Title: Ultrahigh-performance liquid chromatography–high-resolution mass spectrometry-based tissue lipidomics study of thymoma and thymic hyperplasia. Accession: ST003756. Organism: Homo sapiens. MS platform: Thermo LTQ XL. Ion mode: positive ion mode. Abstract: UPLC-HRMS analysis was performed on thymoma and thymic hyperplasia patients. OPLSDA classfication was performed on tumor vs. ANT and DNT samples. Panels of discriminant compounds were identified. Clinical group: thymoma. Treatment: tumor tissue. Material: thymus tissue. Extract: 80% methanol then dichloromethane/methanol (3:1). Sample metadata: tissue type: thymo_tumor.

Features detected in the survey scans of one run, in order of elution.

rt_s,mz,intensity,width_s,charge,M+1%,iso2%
231,268.299,4.3e4,22,1,10,-
231,324.216,3.3e4,132,-,-,-
232,836.540,1.0e4,21,-,-,-
236,311.330,1.5e4,19,-,-,-
237,118.086,7.6e4,12,-,-,-
237,269.283,1.0e4,20,1,19,-
239,670.466,9.3e4,8,1,28,5
239,726.527,9.3e3,9,1,46,-
240,151.096,8.0e3,218,-,-,-
241,132.101,7.1e4,13,-,-,-
243,174.160,7.7e4,5,-,-,-
243,111.091,7.0e4,23,-,-,-
243,330.336,2.7e4,212,-,-,-
243,184.180,2.5e4,184,-,-,-
243,114.091,1.4e4,179,-,-,-
244,118.086,7.5e4,9,-,-,-
244,776.229,2.1e4,7,1,53,32
244,804.260,1.3e4,7,1,68,37
245,776.576,7.7e3,12,1,41,-
247,145.169,5.9e4,28,-,-,-
247,116.143,3.3e4,31,-,-,-
250,174.160,8.3e4,12,-,-,-
250,429.372,5.3e4,7,1,17,4
250,448.389,5.1e4,9,1,21,-
250,556.528,5.1e4,7,1,21,3
250,492.439,2.3e4,8,1,19,-
253,115.122,7.3e4,23,-,-,-
253,812.541,2.9e4,12,1,44,9
253,530.345,1.9e4,190,-,-,-
253,838.556,8.7e3,9,-,-,-
253,886.556,8.0e3,13,1,62,18
253,862.555,7.5e3,11,1,69,-
254,118.086,8.4e4,22,-,-,-
254,367.335,3.9e4,6,1,20,-
254,384.346,3.8e4,121,-,-,-
254,431.350,1.2e4,8,1,26,-
254,752.519,1.1e4,10,1,37,-
254,168.122,9.2e3,240,-,-,-
255,111.091,7.2e4,26,-,-,-
255,358.367,3.2e4,102,1,14,-
255,476.408,2.1e4,8,1,24,-
255,661.525,1.4e4,8,1,36,-
259,115.122,6.8e4,6,-,-,-
259,828.551,2.5e4,10,1,38,10
261,788.542,5.7e4,15,1,33,6
264,121.122,7.9e4,17,-,-,-
266,513.523,7.2e3,8,-,-,-
269,115.122,6.7e4,6,-,-,-
269,132.101,6.6e4,10,-,-,-
270,719.567,1.5e4,10,1,33,9
272,118.086,8.3e4,10,1,5,-
274,702.503,7.5e3,17,1,41,-
276,121.122,8.2e4,9,-,-,-
276,430.407,1.8e4,96,-,-,-
276,141.113,1.3e4,186,-,-,-
277,118.086,7.7e4,6,1,5,-
277,115.122,6.8e4,9,-,-,-
277,145.169,6.7e4,30,-,-,-
278,113.107,9.3e4,6,-,-,-
278,116.143,3.5e4,73,-,-,-
279,174.160,8.3e4,71,-,-,-
279,728.519,1.9e4,14,-,-,-
282,670.466,5.5e4,7,1,28,6
282,814.556,2.6e4,15,1,43,11
283,900.556,1.2e4,10,1,52,9
284,717.550,7.7e3,10,1,51,-
285,279.159,5.2e4,253,-,-,-
285,838.557,3.0e4,16,1,39,-
286,111.091,6.4e4,21,-,-,-
286,778.536,4.3e4,9,1,36,-
287,516.424,3.8e4,14,1,23,5
287,214.089,1.0e4,241,-,-,-
287,726.527,1.0e4,11,1,47,-
292,113.107,9.0e4,5,-,-,-
292,572.486,8.3e3,59,-,-,-
294,548.517,5.8e4,7,1,29,4
294,686.179,1.5e4,16,1,50,36
295,428.363,2.0e4,11,1,16,-
299,118.086,7.9e4,13,-,-,-
299,745.503,1.0e4,10,1,45,-
300,121.122,8.3e4,7,-,-,-
300,686.554,2.6e4,8,1,37,9
300,864.571,1.0e4,11,1,54,-
300,658.523,7.4e3,7,1,32,-
301,678.505,8.5e4,9,1,29,4
301,111.091,5.8e4,31,-,-,-
302,574.532,2.5e4,7,1,31,-
303,508.470,1.7e4,8,1,29,-
303,840.571,1.4e4,21,1,48,-
305,584.558,9.7e3,9,1,41,-
308,798.560,7.2e3,8,1,42,-
309,118.086,7.4e4,13,-,-,-
309,728.520,2.7e4,12,1,43,9
309,103.111,2.1e4,169,-,-,-
309,814.556,1.8e4,20,1,43,-
309,771.519,1.2e4,11,1,49,-
309,812.519,8.2e3,10,1,46,-
310,701.580,1.3e4,10,1,38,-
310,830.600,8.4e3,10,-,-,-
310,196.833,7.3e3,9,-,-,-
312,788.540,2.4e4,9,1,44,-
314,795.562,2.0e4,20,1,40,-
314,594.483,7.3e3,12,1,33,-
316,790.570,1.5e4,5,1,41,17
319,850.248,1.0e4,9,1,70,73
320,698.498,6.7e4,7,1,39,8
320,900.555,1.6e4,9,1,48,-
320,878.280,8.6e3,7,1,65,52
321,369.350,2.6e4,4,-,-,-
321,860.562,1.3e4,10,1,48,13
323,445.366,2.9e4,21,1,24,-
323,774.563,2.5e4,9,1,37,9
323,1170.743,1.9e4,5,1,70,26
323,840.586,9.3e3,9,1,51,-
324,115.122,5.8e4,20,-,-,-
324,780.530,1.8e4,15,1,50,15
324,742.535,1.7e4,8,1,40,-
324,730.571,1.4e4,9,1,45,-
324,734.566,1.3e4,8,1,42,-
325,113.107,8.5e4,6,-,-,-
325,780.519,1.4e4,11,1,62,-
325,780.594,1.2e4,12,1,44,-
325,196.831,8.0e3,38,-,-,-
325,540.496,7.6e3,9,-,-,-
325,781.586,7.5e3,6,-,-,-
325,781.521,7.3e3,9,-,-,-
325,780.506,7.2e3,15,1,47,-
326,780.584,1.7e4,8,1,31,-
326,672.538,1.2e4,7,1,42,-
327,536.501,1.7e4,6,1,43,-
327,416.363,1.4e4,19,-,-,-
327,429.371,9.5e3,30,-,-,-
327,727.573,8.5e3,7,1,36,-
328,792.551,2.9e4,8,1,58,10
329,122.080,2.7e4,14,-,-,-
331,806.608,6.6e4,13,1,54,17
331,267.982,3.1e4,16,-,-,-
331,251.143,2.3e4,10,-,-,-
331,756.592,2.1e4,6,1,30,-
331,757.521,1.0e4,22,-,-,-
331,194.060,9.4e3,12,-,-,-
331,305.078,8.2e3,15,-,-,-
331,757.596,8.1e3,7,-,-,-
331,807.694,7.9e3,12,-,-,-
331,922.534,3.5e4,9,1,47,-
331,223.148,1.9e4,11,-,-,-
331,384.934,1.9e4,20,-,-,-
331,860.527,1.7e4,6,2,86,-
331,428.387,1.7e4,8,1,23,-
331,806.451,1.6e4,12,1,42,-
331,1192.315,1.4e4,11,-,-,-
331,894.541,1.2e4,7,-,-,-
331,851.537,1.1e4,10,-,-,-
331,806.750,1.1e4,11,-,-,-
331,1167.306,1.0e4,10,-,-,-
331,806.335,8.8e3,11,3,197,-
332,677.557,5.3e4,9,1,44,-
332,105.042,3.4e4,10,-,-,-
332,807.536,3.4e4,7,1,27,-
332,885.536,2.9e4,6,2,56,-
332,265.008,2.8e4,14,-,-,-
332,807.621,2.7e4,16,1,41,-
332,836.537,2.3e4,8,2,111,-
332,841.548,2.0e4,8,2,115,-
332,480.750,2.0e4,6,2,53,-
332,807.632,1.6e4,13,-,-,-
332,273.493,1.5e4,14,-,-,-
332,1180.313,1.4e4,9,2,116,-
332,1056.516,1.3e4,8,1,62,-
332,487.038,1.3e4,20,-,-,-
332,756.625,1.1e4,17,-,-,-
332,873.531,9.1e3,6,-,-,-
332,756.488,9.0e3,28,-,-,-
332,807.736,9.0e3,6,-,-,-
332,834.526,8.8e3,8,1,64,-
332,265.195,8.5e3,14,-,-,-
332,817.042,8.3e3,7,-,-,-
332,806.312,8.0e3,11,2,104,-
332,807.710,7.9e3,11,-,-,-
332,725.283,7.7e3,10,-,-,-
333,505.758,6.2e4,7,2,71,-
333,759.561,4.8e4,26,-,-,-
333,861.545,4.0e4,7,2,115,-
333,908.538,3.1e4,6,2,89,-
333,828.548,2.9e4,11,1,58,-
333,146.165,2.4e4,14,-,-,-
333,850.533,2.4e4,6,2,101,-
333,990.521,2.2e4,9,1,45,22
333,201.645,2.1e4,12,-,-,-
333,883.529,2.0e4,6,2,122,-
333,386.377,2.0e4,9,1,30,-
333,844.522,1.3e4,10,1,55,-
333,756.501,1.3e4,15,1,50,-
333,807.657,1.3e4,10,-,-,-
333,307.054,1.2e4,7,-,-,-
333,198.720,1.1e4,12,-,-,-
333,824.032,1.1e4,7,-,-,-
333,201.895,1.0e4,12,-,-,-
333,338.341,9.6e3,15,-,-,-
333,756.611,9.4e3,20,-,-,-
